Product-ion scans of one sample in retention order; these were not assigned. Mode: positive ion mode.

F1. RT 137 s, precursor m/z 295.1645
120.0766/6 149.0224/100 161.1052/63 201.0467/16
216.1135/6 231.1287/12 279.0976/10 295.1681/51

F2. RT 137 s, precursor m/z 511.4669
109.0967/12 171.1335/19 197.0573/4 284.2817/35
302.3167/5 326.2995/40 335.0618/67 336.0602/100
339.2982/43 342.3114/16 428.3370/24 457.3924/25

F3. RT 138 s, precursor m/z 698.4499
133.0863/7 184.0738/38 295.1124/13 341.1259/12
385.2138/9 515.3826/8 537.3340/11 550.3481/11
621.4377/8 648.4133/6 649.4476/11 664.4612/78
681.4321/25 698.4478/100

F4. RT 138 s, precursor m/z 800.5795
184.0733/23 782.5789/100

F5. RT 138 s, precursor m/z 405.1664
126.9426/8 159.1118/9 212.0730/43 225.1645/3
255.2034/11 301.2132/4 323.1964/61 341.2083/100
356.2688/28 374.1272/17 405.1604/14

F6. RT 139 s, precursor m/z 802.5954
184.0742/19 784.5920/100 802.5989/73

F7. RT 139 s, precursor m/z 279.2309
57.0692/6 149.0231/100 201.0462/11

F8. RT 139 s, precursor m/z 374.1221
125.0174/4 140.0261/12 141.0637/5 180.0334/5
195.0459/4 212.0709/100 254.0748/4 342.3737/9
356.2715/18 357.2841/5 374.1220/14

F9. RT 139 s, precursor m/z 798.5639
184.0737/22 601.5154/2 739.4906/4 780.5628/51
798.5714/100

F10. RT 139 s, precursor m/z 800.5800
184.0730/34 739.4689/4 780.5593/30 782.5758/100
798.5745/66

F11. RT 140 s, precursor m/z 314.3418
207.0257/3 265.0192/19 281.0516/100 283.0284/3
299.0651/3 314.3436/54

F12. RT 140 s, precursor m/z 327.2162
95.0841/7 98.9837/100 121.1030/5 123.0803/11
219.1347/7 237.1506/9 251.0713/6 254.0766/6
265.0126/8 265.0355/8 273.1863/7 281.0548/27
291.1983/20 314.3416/44

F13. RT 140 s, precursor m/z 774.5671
184.0738/28 756.5598/100 774.5746/62

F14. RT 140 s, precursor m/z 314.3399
207.0346/4 248.9885/4 265.0204/17 281.0511/100
314.3430/63

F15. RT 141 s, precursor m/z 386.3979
72.0803/1 84.0811/1 143.0759/1 265.0242/7
281.0503/21 298.3426/2 299.0646/5 314.3407/23
314.3630/1 386.4030/100

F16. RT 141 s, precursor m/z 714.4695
184.0730/62 337.2743/3 441.3243/2 572.3503/11
573.4808/14 573.5364/3 599.5154/4 655.3798/10
655.3919/2 714.4721/100

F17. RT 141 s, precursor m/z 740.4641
89.0586/5 133.0867/9 177.1112/7 184.0710/3
221.1370/4 309.1898/3 599.5100/52 681.4135/4
714.4464/5 714.4651/6 714.4883/10 721.1759/3
723.4465/61 740.4748/100

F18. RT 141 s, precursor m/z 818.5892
184.0741/11 599.5147/6 723.4545/4 740.4643/8
800.5925/34 818.5979/100

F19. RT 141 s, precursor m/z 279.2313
57.0695/7 81.0692/3 149.0233/100 201.0451/11

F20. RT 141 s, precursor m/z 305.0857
137.0455/60 159.0275/100 277.1034/6

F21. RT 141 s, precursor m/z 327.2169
98.9829/100 105.0682/5 109.0650/5 121.1031/12
123.0831/7 137.0482/9 138.1035/7 149.0936/12
159.0324/10 189.0964/7 264.0667/7 281.0916/7
283.2126/5 291.2030/13

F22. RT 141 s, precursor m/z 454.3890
60.0797/2 85.0267/11 101.0612/2 293.2878/7
311.2087/2 311.2347/3 369.2970/3 374.1881/4
395.3285/5 413.2744/8 428.1995/3 428.3623/4
428.3763/16 454.3926/100

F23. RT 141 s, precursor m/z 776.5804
184.0735/19 702.4387/1 702.4761/4 702.5287/1
758.5710/15 774.1763/1 776.5891/100

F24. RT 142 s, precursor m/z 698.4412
86.0945/2 184.0727/35 221.0885/3 305.0904/3
306.0943/2 369.1122/2 515.3780/14 548.3266/10
639.3677/40 649.4496/4 664.4413/3 664.4633/12
698.4435/100

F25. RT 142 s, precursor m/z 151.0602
45.0332/6 55.0287/7 57.0335/12 82.0379/57
93.0619/12 94.0385/46 96.0557/3 106.0633/10
110.0339/100 120.0170/3 151.0628/97

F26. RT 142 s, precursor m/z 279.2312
57.0690/6 95.0838/4 149.0233/100 201.0457/12

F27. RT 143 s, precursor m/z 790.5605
184.0734/19 690.4694/1 754.5419/2 772.5527/36
790.5677/100

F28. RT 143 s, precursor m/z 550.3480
133.0874/4 184.0737/100 270.0660/4 357.2812/3
361.2770/4 374.1868/4 415.2886/5 518.2451/6
518.4453/48 550.3489/22

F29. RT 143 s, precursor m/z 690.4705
184.0730/35 678.4786/100 690.4737/67

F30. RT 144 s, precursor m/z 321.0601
70.9946/22 85.0287/16 97.0228/17 98.0982/17
105.0696/18 113.0385/100 121.1038/38 130.0648/29
139.0595/61 145.1042/31 158.0864/75 173.0398/22
279.2128/57 303.1417/89

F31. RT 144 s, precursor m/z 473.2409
80.9463/67 282.1496/4 415.2789/9 429.3068/6
429.3147/3 437.2682/100 455.3215/3 473.2432/50

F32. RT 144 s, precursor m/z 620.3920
59.0737/2 72.0786/3 184.0750/56 206.0499/3
230.2406/8 277.2181/5 290.0749/3 327.1204/3
337.2782/4 361.2850/5 441.2432/10 530.3663/4
602.3154/3 620.3966/100

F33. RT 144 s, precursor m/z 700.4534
184.0721/22 457.3398/3 641.3741/15 641.3976/14
676.4601/76 700.4633/100

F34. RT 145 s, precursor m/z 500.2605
81.0432/6 107.9664/100 108.0550/84 145.0774/6
151.0620/4 195.0042/5 415.2863/87 437.2657/84
464.3042/4 473.2357/5 473.2597/8 500.2609/53

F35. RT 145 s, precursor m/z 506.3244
72.0460/4 72.0800/48 107.9663/5 170.0581/10
326.1219/4 337.2776/100 357.2870/4 365.2759/9
415.2810/13 437.2678/8 461.1094/14 488.3297/7
500.2634/13 506.3279/7

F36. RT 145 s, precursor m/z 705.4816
184.0738/29 529.3469/1 674.4457/27 705.4863/100

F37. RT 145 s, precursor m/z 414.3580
85.0272/100 109.1015/4 133.0955/6 137.1360/8
144.0984/3 144.1060/5 253.2596/8 283.2679/53
355.2742/39 355.2922/16 402.3859/5

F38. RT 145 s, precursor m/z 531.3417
85.0269/9 139.0494/65 267.2684/4 339.2686/4
369.2980/16 390.2860/4 428.3788/100

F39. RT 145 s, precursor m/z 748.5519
184.0728/53 703.4625/34 703.4957/11 703.5606/2
714.4707/4 748.5516/100

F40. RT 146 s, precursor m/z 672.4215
184.0723/28 489.3550/11 613.3522/46 650.4424/97
672.4282/100

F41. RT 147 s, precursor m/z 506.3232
72.0799/24 85.0272/11 170.0581/3 337.2742/35
365.2719/15 367.2841/6 426.3602/100 461.1176/5
488.3195/4

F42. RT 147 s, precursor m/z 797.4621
339.2698/5 357.2808/100 375.2908/17 405.1703/27
767.5842/9 785.5959/28 797.4631/6

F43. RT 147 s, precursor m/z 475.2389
80.9460/7 82.9442/67 184.0745/30 187.1452/7
219.1825/4 341.0320/11 357.2769/11 415.2744/21
437.2413/5 437.2631/48 437.2784/100 439.2568/10
457.3168/5

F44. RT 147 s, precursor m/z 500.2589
107.9651/98 108.0548/50 313.2814/3 415.2827/100
437.2653/38 464.2689/6 482.2386/3 500.2568/88

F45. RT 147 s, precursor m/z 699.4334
184.0714/13 516.3724/5 640.3622/27 672.4139/4
672.4431/8 677.4506/91 699.4346/100

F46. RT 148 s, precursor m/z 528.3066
60.0435/4 72.0790/75 90.0516/10 136.0524/9
164.0080/10 339.2999/14 352.0581/9 387.2550/9
439.2140/46 439.2303/51 446.2443/13 457.2537/49
485.2350/13 528.3119/100

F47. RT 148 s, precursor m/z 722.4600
184.0718/33 457.2102/1 561.3402/1 577.3334/2
577.3600/2 620.4302/1 630.3625/2 645.4399/2
663.3511/1 672.4281/1 673.4438/4 688.4594/11
720.2286/1 722.4645/100

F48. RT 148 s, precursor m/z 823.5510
184.0696/3 339.2657/5 357.2795/65 375.2908/32
393.3044/6 410.3243/70 410.3583/5 431.2589/100
767.5831/17 767.6132/4 785.5965/41 785.6668/3
793.5644/3 823.5601/72

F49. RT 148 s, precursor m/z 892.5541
473.2403/41 500.2631/100 829.5814/5 865.5494/6
892.5436/20

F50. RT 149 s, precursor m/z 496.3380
85.0274/13 86.0953/6 239.2410/5 313.2750/4
341.2645/14 396.1984/3 400.3424/100 425.3242/4
425.3476/10 443.3485/3 443.3702/5 455.2177/4
496.3333/5

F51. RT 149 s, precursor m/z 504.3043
72.0797/100 111.0566/17 111.9827/7 112.0413/10
112.0540/10 184.0681/9 313.2777/14 335.2671/12
415.2186/15 415.2339/13 415.2497/10 433.2566/10
486.3476/7 504.3094/13

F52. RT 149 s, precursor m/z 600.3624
170.0596/3 184.0732/90 206.0366/8 206.0467/6
207.0532/11 208.0444/11 337.2593/19 337.2789/55
365.2703/100 582.3946/13 600.3575/26

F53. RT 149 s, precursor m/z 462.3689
85.0270/9 86.0944/4 184.0729/100 341.0219/15
424.3437/91

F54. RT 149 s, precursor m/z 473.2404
80.9464/50 184.0730/9 341.0155/4 415.2852/8
437.2654/100 473.2423/34

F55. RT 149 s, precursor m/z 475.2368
80.9469/10 82.9443/28 361.1172/7 362.1267/10
415.2941/10 437.2629/100 437.2979/5 439.2711/10
457.2704/3 473.2443/25 473.3255/3 475.2395/20

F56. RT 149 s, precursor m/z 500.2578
81.0449/3 107.9661/90 108.0547/34 339.2615/5
415.2847/100 437.2625/45 464.2875/20

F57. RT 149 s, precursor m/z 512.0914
313.0621/4 334.0630/14 335.0597/3 336.0614/100
512.0906/11

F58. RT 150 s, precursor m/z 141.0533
78.0332/61 79.0413/80 81.0446/28 82.0562/8
94.0291/44 96.0299/7 96.0446/40 105.0208/10
106.0285/100 108.0298/10 122.0228/17 124.0302/7
139.0501/33 139.0628/10

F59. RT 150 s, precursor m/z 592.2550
85.0274/16 184.0776/33 198.0659/29 199.9359/10
199.9687/15 200.0432/10 367.2066/20 395.2053/73
398.1955/28 422.3086/43 422.3317/100 454.2174/22
454.2353/33 592.2603/68

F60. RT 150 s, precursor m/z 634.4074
184.0699/60 242.0566/3 353.1545/2 616.4530/8
631.3566/28 631.3801/20 631.4111/8 634.4144/100

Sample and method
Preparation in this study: UPLC-QTOF-MS of vinegar, positive mode.
Study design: Metabolites in vinegar were profiled by UPLC-QTOF-MS.
This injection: method: positive mode UPLC-QTOF; run type: pooled QC
Title: Analysis of metabolites in vinegar using UPLC-Qtof-MS
Repository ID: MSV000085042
